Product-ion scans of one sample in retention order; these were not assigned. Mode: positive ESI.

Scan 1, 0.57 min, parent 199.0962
m/z 79.054 : 9; 81.070 : 6; 83.049 : 8; 85.065 : 8; 91.055 : 8; 93.070 : 34; 95.049 : 48; 97.065 : 21; 99.044 : 51; 107.086 : 20; 109.065 : 25; 111.081 : 43; 113.060 : 11; 121.065 : 25; 123.045 : 7; 125.060 : 6; 127.075 : 6; 135.081 : 78; 137.060 : 6; 139.076 : 84; 141.054 : 6; 153.092 : 35; 154.098 : 17; 155.070 : 6; 163.076 : 53; 163.087 : 7; 181.086 : 100; 199.095 : 90.

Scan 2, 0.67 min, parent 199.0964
m/z 79.055 : 8; 83.049 : 5; 85.065 : 7; 91.055 : 6; 93.070 : 32; 95.049 : 68; 97.065 : 17; 99.044 : 35; 99.081 : 9; 107.086 : 19; 109.065 : 31; 111.081 : 39; 113.060 : 8; 117.070 : 6; 121.065 : 18; 123.044 : 8; 123.081 : 5; 127.076 : 6; 135.081 : 51; 139.076 : 80; 140.047 : 13; 141.055 : 6; 153.091 : 29; 154.098 : 21; 155.071 : 7; 163.076 : 31; 181.086 : 71; 199.095 : 100.

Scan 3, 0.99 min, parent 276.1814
m/z 84.044 : 6; 86.060 : 15; 87.044 : 6; 89.010 : 6; 95.086 : 13; 99.044 : 6; 104.071 : 20; 109.101 : 10; 122.081 : 21; 132.066 : 49; 134.082 : 15; 137.096 : 13; 154.123 : 13; 158.081 : 9; 162.091 : 7; 167.873 : 6; 188.093 : 40; 232.099 : 8; 240.160 : 32; 258.133 : 11; 258.171 : 77; 276.183 : 100.

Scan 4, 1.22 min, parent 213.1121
m/z 88.076 : 3; 93.070 : 3; 95.049 : 3; 97.065 : 3; 99.044 : 5; 105.070 : 2; 107.049 : 3; 107.086 : 7; 109.065 : 3; 111.081 : 27; 121.102 : 4; 123.081 : 5; 125.060 : 4; 125.096 : 3; 131.086 : 4; 135.081 : 3; 149.096 : 6; 151.040 : 4; 151.076 : 12; 153.092 : 12; 167.034 : 5; 167.071 : 5; 169.086 : 16; 177.091 : 9; 195.065 : 4; 195.101 : 20; 195.149 : 7; 213.110 : 100.

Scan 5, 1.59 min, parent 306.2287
m/z 219.000 : 87; 219.025 : 100.

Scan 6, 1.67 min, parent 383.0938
m/z 85.113 : 3; 383.094 : 100.

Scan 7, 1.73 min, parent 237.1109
m/z 95.049 : 3; 95.086 : 2; 97.065 : 2; 99.045 : 2; 105.070 : 2; 107.086 : 3; 109.065 : 2; 121.065 : 3; 125.059 : 2; 133.101 : 3; 134.071 : 3; 135.081 : 5; 139.075 : 2; 149.096 : 5; 161.060 : 2; 167.070 : 3; 167.107 : 2; 168.074 : 5; 173.096 : 3; 177.091 : 5; 191.070 : 2; 191.107 : 5; 191.142 : 2; 195.101 : 2; 201.091 : 2; 202.084 : 3; 219.102 : 4; 237.110 : 100.

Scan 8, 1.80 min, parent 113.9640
m/z 90.948 : 100; 91.058 : 3; 108.959 : 19; 113.964 : 37.

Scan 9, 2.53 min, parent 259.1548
m/z 81.070 : 21; 85.065 : 25; 93.070 : 28; 95.086 : 43; 97.029 : 21; 97.065 : 81; 99.044 : 23; 101.060 : 38; 105.070 : 16; 107.086 : 23; 111.081 : 87; 119.086 : 18; 121.065 : 19; 127.076 : 21; 131.086 : 23; 133.101 : 17; 135.081 : 18; 139.076 : 79; 145.102 : 33; 159.117 : 42; 163.112 : 34; 177.128 : 56; 181.122 : 32; 187.112 : 32; 195.138 : 22; 205.123 : 85; 223.133 : 100; 241.143 : 30.

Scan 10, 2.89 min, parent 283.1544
m/z 85.029 : 7; 93.070 : 10; 95.049 : 22; 95.086 : 8; 97.065 : 11; 99.044 : 26; 107.086 : 13; 109.065 : 15; 111.081 : 10; 119.086 : 9; 123.042 : 9; 123.081 : 14; 125.096 : 9; 137.096 : 9; 139.075 : 8; 149.096 : 8; 153.091 : 10; 159.117 : 7; 161.097 : 8; 179.107 : 9; 181.050 : 50; 205.123 : 14; 207.102 : 7; 223.132 : 8; 225.113 : 14; 247.133 : 14; 265.143 : 38; 283.153 : 100.

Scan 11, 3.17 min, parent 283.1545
m/z 81.070 : 6; 83.049 : 7; 93.070 : 11; 95.049 : 6; 95.086 : 8; 97.065 : 13; 99.044 : 44; 101.060 : 6; 107.086 : 7; 109.065 : 7; 111.080 : 6; 119.086 : 7; 121.102 : 6; 123.081 : 12; 125.060 : 17; 127.112 : 5; 137.096 : 12; 147.081 : 5; 155.107 : 4; 159.117 : 5; 163.112 : 6; 165.091 : 18; 183.102 : 8; 205.123 : 6; 223.133 : 11; 247.134 : 5; 265.143 : 9; 283.152 : 100.

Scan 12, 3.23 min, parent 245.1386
m/z 79.055 : 26; 81.070 : 15; 83.086 : 11; 93.070 : 30; 95.049 : 10; 95.086 : 15; 97.101 : 10; 105.070 : 11; 107.049 : 10; 107.086 : 23; 111.117 : 13; 119.086 : 16; 121.065 : 10; 121.101 : 100; 125.060 : 10; 125.096 : 12; 131.086 : 10; 135.081 : 10; 135.117 : 27; 139.112 : 47; 145.101 : 26; 157.102 : 11; 159.117 : 17; 163.112 : 39; 173.096 : 10; 181.123 : 10; 227.128 : 19; 245.136 : 61.

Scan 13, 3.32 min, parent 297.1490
m/z 81.070 : 15; 99.044 : 9; 99.081 : 33; 105.070 : 16; 107.049 : 47; 125.096 : 8; 131.049 : 29; 132.057 : 14; 133.065 : 99; 133.101 : 20; 157.102 : 10; 159.081 : 10; 175.112 : 19; 193.123 : 15; 197.060 : 8; 199.076 : 45; 209.096 : 8; 211.076 : 60; 213.092 : 19; 219.081 : 13; 223.076 : 40; 225.092 : 14; 237.092 : 100; 251.107 : 12; 261.127 : 13; 261.185 : 14; 279.138 : 84; 297.146 : 61.

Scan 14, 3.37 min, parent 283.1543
m/z 81.070 : 12; 93.070 : 18; 95.049 : 25; 95.086 : 23; 97.065 : 26; 99.044 : 70; 101.060 : 42; 107.086 : 17; 109.065 : 24; 111.081 : 14; 119.086 : 12; 121.102 : 14; 125.060 : 13; 127.112 : 11; 135.117 : 13; 137.096 : 24; 139.076 : 15; 145.102 : 18; 161.096 : 12; 163.112 : 28; 165.092 : 17; 167.107 : 13; 187.112 : 16; 205.123 : 65; 223.133 : 76; 247.133 : 58; 265.144 : 88; 283.153 : 100.

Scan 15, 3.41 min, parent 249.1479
m/z 81.070 : 8; 93.070 : 12; 99.044 : 12; 105.070 : 11; 107.086 : 10; 109.065 : 12; 119.086 : 12; 121.065 : 12; 123.081 : 9; 131.086 : 14; 133.101 : 8; 135.081 : 9; 143.086 : 8; 145.101 : 18; 147.081 : 8; 147.117 : 9; 149.096 : 7; 159.081 : 10; 161.096 : 11; 163.112 : 12; 171.117 : 13; 173.097 : 9; 189.091 : 10; 189.128 : 16; 191.107 : 15; 231.103 : 7; 231.138 : 15; 249.147 : 100.

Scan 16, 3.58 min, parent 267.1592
m/z 81.070 : 10; 85.065 : 9; 93.070 : 14; 95.086 : 11; 97.065 : 11; 99.044 : 16; 105.070 : 10; 107.086 : 13; 109.065 : 12; 111.081 : 12; 119.086 : 11; 121.101 : 14; 123.081 : 13; 135.081 : 10; 139.076 : 8; 145.102 : 11; 147.117 : 8; 149.096 : 10; 163.112 : 11; 171.117 : 9; 173.097 : 8; 181.123 : 13; 189.128 : 13; 191.107 : 14; 209.118 : 22; 231.138 : 12; 249.149 : 17; 267.158 : 100.

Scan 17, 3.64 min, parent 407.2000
m/z 93.070 : 2; 95.049 : 3; 95.086 : 2; 97.066 : 2; 99.044 : 3; 107.086 : 3; 109.065 : 3; 111.081 : 2; 121.102 : 1; 123.081 : 3; 125.097 : 2; 135.081 : 2; 149.097 : 2; 153.092 : 2; 165.091 : 2; 167.068 : 3; 207.101 : 2; 233.116 : 8; 251.126 : 73; 265.142 : 4; 275.125 : 2; 291.157 : 2; 293.136 : 12; 309.167 : 2; 349.164 : 2; 389.194 : 12; 407.202 : 100.

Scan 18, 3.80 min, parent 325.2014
m/z 81.070 : 59; 83.049 : 96; 91.054 : 48; 93.070 : 79; 95.049 : 48; 95.086 : 71; 97.065 : 51; 99.044 : 100; 105.070 : 48; 107.086 : 90; 109.065 : 76; 111.081 : 56; 119.086 : 57; 121.065 : 51; 121.102 : 46; 123.081 : 99; 125.096 : 98; 127.112 : 61; 133.101 : 70; 135.081 : 69; 137.096 : 54; 145.102 : 50; 149.096 : 74; 151.112 : 58; 179.107 : 48; 181.086 : 64; 289.179 : 69; 307.210 : 97.

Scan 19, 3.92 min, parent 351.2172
m/z 93.070 : 16; 95.086 : 12; 99.044 : 17; 99.081 : 10; 101.060 : 9; 107.086 : 18; 109.101 : 9; 111.081 : 12; 119.086 : 9; 121.101 : 12; 123.081 : 11; 125.060 : 12; 125.096 : 10; 145.101 : 9; 147.117 : 12; 149.096 : 21; 163.112 : 9; 165.091 : 14; 167.107 : 18; 183.102 : 25; 189.128 : 11; 195.102 : 10; 209.117 : 35; 275.165 : 10; 293.175 : 39; 315.196 : 11; 333.206 : 21; 351.215 : 100.

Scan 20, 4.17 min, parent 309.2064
m/z 81.070 : 13; 83.049 : 8; 93.070 : 19; 95.086 : 18; 97.065 : 10; 99.044 : 18; 99.081 : 14; 105.070 : 11; 107.086 : 16; 109.065 : 14; 109.101 : 9; 111.081 : 9; 119.086 : 11; 121.101 : 14; 123.081 : 19; 125.096 : 23; 127.112 : 9; 133.101 : 11; 135.081 : 13; 137.096 : 10; 149.096 : 12; 151.112 : 23; 163.112 : 10; 181.123 : 8; 205.123 : 11; 273.185 : 14; 291.195 : 30; 309.205 : 100.

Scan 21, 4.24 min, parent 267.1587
m/z 81.070 : 10; 93.070 : 9; 95.086 : 10; 97.065 : 7; 99.044 : 9; 101.060 : 7; 105.070 : 7; 107.086 : 7; 109.065 : 12; 111.081 : 7; 119.086 : 9; 121.101 : 12; 123.081 : 12; 125.060 : 12; 133.101 : 6; 145.102 : 8; 147.117 : 6; 149.097 : 12; 163.112 : 9; 167.107 : 7; 171.117 : 6; 189.128 : 9; 191.107 : 16; 207.138 : 10; 209.118 : 59; 231.139 : 9; 249.149 : 20; 267.158 : 100.

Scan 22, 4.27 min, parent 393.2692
m/z 81.070 : 42; 93.070 : 78; 95.049 : 50; 95.086 : 63; 97.065 : 48; 99.044 : 79; 105.070 : 46; 107.086 : 85; 109.065 : 68; 109.102 : 49; 111.081 : 52; 119.086 : 76; 121.065 : 44; 121.101 : 78; 123.081 : 79; 125.096 : 100; 127.112 : 83; 133.101 : 54; 135.081 : 66; 145.101 : 49; 147.117 : 48; 149.096 : 62; 159.117 : 49; 161.096 : 44; 163.112 : 65; 205.123 : 55; 349.236 : 44; 393.265 : 81.

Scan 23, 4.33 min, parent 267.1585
m/z 81.070 : 32; 85.065 : 34; 93.070 : 42; 95.049 : 24; 95.086 : 32; 97.065 : 27; 99.044 : 46; 105.070 : 23; 107.086 : 41; 109.065 : 37; 111.081 : 26; 119.086 : 24; 121.101 : 40; 123.081 : 42; 125.060 : 27; 145.101 : 23; 147.117 : 24; 149.096 : 44; 163.112 : 40; 167.107 : 23; 189.128 : 33; 191.107 : 34; 205.123 : 23; 207.137 : 26; 209.118 : 100; 231.139 : 54; 249.148 : 63; 267.157 : 95.

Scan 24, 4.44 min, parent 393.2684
m/z 83.049 : 42; 93.070 : 33; 95.086 : 38; 97.065 : 25; 99.044 : 54; 107.086 : 50; 109.065 : 46; 109.101 : 25; 119.086 : 35; 121.101 : 29; 123.081 : 50; 125.096 : 52; 127.112 : 64; 133.101 : 29; 135.081 : 37; 139.075 : 28; 145.101 : 30; 149.096 : 36; 155.107 : 27; 161.096 : 25; 163.112 : 37; 165.127 : 27; 189.128 : 25; 205.123 : 50; 223.133 : 28; 357.244 : 25; 375.257 : 28; 393.265 : 100.

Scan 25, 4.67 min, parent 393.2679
m/z 81.070 : 35; 83.049 : 49; 85.065 : 35; 93.070 : 46; 95.050 : 33; 95.086 : 40; 97.065 : 33; 99.044 : 86; 105.070 : 38; 107.086 : 69; 109.065 : 54; 119.086 : 38; 121.101 : 43; 123.080 : 56; 125.096 : 100; 127.112 : 39; 133.101 : 35; 135.081 : 39; 137.097 : 34; 145.102 : 44; 147.117 : 34; 149.096 : 70; 153.091 : 35; 163.112 : 60; 187.112 : 35; 189.128 : 40; 205.123 : 68; 393.264 : 92.

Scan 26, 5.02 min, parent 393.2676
m/z 81.070 : 24; 93.070 : 33; 95.086 : 34; 97.065 : 26; 99.044 : 63; 105.070 : 20; 107.086 : 40; 109.065 : 47; 109.102 : 23; 111.081 : 22; 119.086 : 25; 121.101 : 27; 123.081 : 36; 125.096 : 56; 133.102 : 32; 135.118 : 22; 145.101 : 31; 147.117 : 29; 149.096 : 24; 151.112 : 22; 159.118 : 25; 161.096 : 21; 163.112 : 40; 187.112 : 23; 205.123 : 87; 223.133 : 47; 375.254 : 32; 393.264 : 100.

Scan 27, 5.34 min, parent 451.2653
m/z 81.070 : 4; 83.050 : 2; 85.065 : 3; 93.070 : 3; 95.049 : 2; 95.086 : 3; 99.044 : 2; 101.060 : 3; 105.070 : 2; 107.086 : 4; 109.065 : 2; 109.101 : 2; 119.086 : 2; 121.101 : 2; 125.096 : 3; 133.101 : 3; 151.111 : 2; 159.117 : 3; 211.094 : 14; 217.120 : 2; 263.162 : 100; 405.223 : 3; 451.265 : 50.

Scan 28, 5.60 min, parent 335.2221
m/z 81.070 : 15; 85.065 : 10; 93.070 : 14; 95.086 : 20; 99.080 : 9; 105.070 : 11; 107.086 : 13; 109.065 : 10; 109.101 : 14; 119.086 : 12; 121.102 : 11; 123.080 : 12; 125.096 : 9; 133.101 : 12; 135.081 : 8; 135.117 : 8; 145.101 : 8; 147.117 : 9; 149.096 : 9; 151.075 : 7; 151.112 : 10; 161.096 : 7; 173.096 : 9; 179.107 : 8; 191.108 : 11; 289.178 : 11; 317.211 : 11; 335.220 : 100.

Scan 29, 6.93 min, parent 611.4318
m/z 81.070 : 88; 83.086 : 44; 93.070 : 66; 95.086 : 100; 97.065 : 40; 105.070 : 45; 107.086 : 84; 109.101 : 74; 119.086 : 58; 121.101 : 60; 123.081 : 37; 123.117 : 43; 125.096 : 35; 133.101 : 52; 135.117 : 45; 137.133 : 37; 145.101 : 36; 147.117 : 40; 149.096 : 36; 171.117 : 40; 173.133 : 38; 199.149 : 37; 215.143 : 41; 229.159 : 93; 241.159 : 48; 419.331 : 40; 437.344 : 68; 593.418 : 55.

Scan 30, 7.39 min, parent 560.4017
m/z 81.070 : 79; 83.086 : 59; 93.070 : 71; 95.086 : 85; 97.102 : 55; 105.070 : 43; 107.086 : 47; 109.101 : 100; 121.101 : 77; 125.096 : 63; 135.080 : 41; 135.116 : 36; 141.853 : 40; 143.118 : 30; 147.117 : 49; 167.106 : 34; 227.129 : 36; 269.139 : 37; 327.249 : 46; 525.378 : 92.

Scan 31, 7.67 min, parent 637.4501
m/z 81.070 : 12; 83.086 : 6; 93.070 : 10; 95.086 : 13; 97.065 : 7; 99.044 : 5; 107.086 : 11; 109.065 : 5; 109.100 : 9; 121.102 : 8; 123.118 : 8; 133.102 : 6; 135.068 : 5; 135.117 : 7; 149.096 : 6; 151.111 : 5; 183.102 : 6; 194.824 : 5; 282.099 : 6; 334.190 : 7; 366.874 : 6; 565.651 : 6; 637.449 : 100.

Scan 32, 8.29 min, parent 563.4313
m/z 263.162 : 14; 307.188 : 100; 563.432 : 33.

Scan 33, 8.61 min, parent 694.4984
m/z 81.070 : 3; 93.070 : 3; 109.065 : 5; 121.102 : 3; 122.107 : 3; 135.081 : 3; 147.117 : 2; 183.100 : 2; 327.079 : 10; 383.142 : 28; 439.204 : 60; 495.267 : 100; 539.134 : 3; 551.331 : 43; 607.393 : 35; 663.455 : 26.

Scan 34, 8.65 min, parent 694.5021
m/z 80.898 : 3; 107.085 : 3; 147.117 : 3; 149.096 : 3; 175.113 : 3; 179.158 : 3; 216.951 : 3; 327.079 : 11; 383.141 : 33; 439.205 : 67; 453.166 : 3; 495.267 : 100; 551.330 : 38; 607.390 : 33; 663.453 : 20.

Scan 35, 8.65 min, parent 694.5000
m/z 105.070 : 4; 107.086 : 4; 147.117 : 4; 149.096 : 4; 191.199 : 3; 246.282 : 3; 294.844 : 3; 306.305 : 3; 327.079 : 14; 383.141 : 30; 439.204 : 71; 495.267 : 100; 551.329 : 49; 607.391 : 35; 663.455 : 30.

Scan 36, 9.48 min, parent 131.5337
m/z 78.999 : 2; 88.004 : 100; 97.010 : 55; 100.014 : 3; 106.015 : 3; 111.021 : 3; 115.964 : 28; 116.972 : 7.

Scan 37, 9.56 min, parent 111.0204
m/z 78.999 : 2; 88.004 : 100; 93.070 : 3; 97.010 : 60; 106.015 : 4.

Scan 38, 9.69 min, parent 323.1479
m/z 121.064 : 3; 123.042 : 5; 163.032 : 4; 164.041 : 7; 167.051 : 4; 177.089 : 6; 209.079 : 6; 219.101 : 3; 235.131 : 16; 265.105 : 48; 277.142 : 4; 323.149 : 100.

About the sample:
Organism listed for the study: Homo sapiens
MS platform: Q Exactive
Study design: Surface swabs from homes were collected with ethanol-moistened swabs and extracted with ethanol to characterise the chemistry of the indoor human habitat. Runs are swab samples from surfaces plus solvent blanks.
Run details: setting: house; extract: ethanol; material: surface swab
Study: Homechem LCMS data
Tags: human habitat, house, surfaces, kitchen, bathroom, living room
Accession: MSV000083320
